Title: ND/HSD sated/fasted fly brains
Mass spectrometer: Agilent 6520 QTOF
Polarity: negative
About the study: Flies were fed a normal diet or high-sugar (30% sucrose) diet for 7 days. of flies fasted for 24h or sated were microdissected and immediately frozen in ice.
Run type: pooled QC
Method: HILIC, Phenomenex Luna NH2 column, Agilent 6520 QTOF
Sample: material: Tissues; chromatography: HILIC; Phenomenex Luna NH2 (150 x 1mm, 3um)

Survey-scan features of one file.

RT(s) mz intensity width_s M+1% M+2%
701 528.846 8.8e2 14 - -
702 388.981 2.4e3 17 - -
702 447.017 1.7e3 20 - -
702 460.888 1.4e3 16 - -
702 304.899 1.3e3 18 - -
702 544.879 1.2e3 6 - -
702 339.077 9.9e2 13 - -
702 404.930 9.3e2 16 - -
702 171.181 8.7e2 26 - -
702 346.973 7.7e2 12 - -
704 706.015 2.3e3 31 - -
704 198.935 2.2e3 25 - -
704 446.936 1.7e3 19 - -
704 402.932 1.4e3 15 - -
704 238.928 1.2e3 23 - -
704 320.936 1.2e3 16 - -
704 470.895 9.2e2 11 - -
704 136.977 8.9e2 14 - -
704 398.988 8.4e2 11 - -
704 322.927 7.3e2 13 - -
705 256.974 2.2e3 20 - -
705 296.970 2.1e3 27 - -
705 502.975 1.9e3 17 - -
705 528.935 1.6e3 8 - -
705 584.890 1.3e3 11 - -
705 542.886 1.2e3 8 - -
705 292.936 1.1e3 13 - -
705 306.897 9.5e2 17 - -
705 444.856 8.9e2 11 - -
705 460.806 8.7e2 13 - -
706 340.895 1.9e3 11 - -
706 485.011 1.7e3 10 - -
706 369.020 1.6e3 6 - -
706 502.894 1.6e3 19 - -
706 420.814 1.2e3 7 - -
706 438.924 1.1e3 16 - -
706 296.887 1.1e3 12 - -
706 474.757 1.0e3 6 - -
706 1030.012 1.0e3 134 - -
706 520.843 8.2e2 9 - -
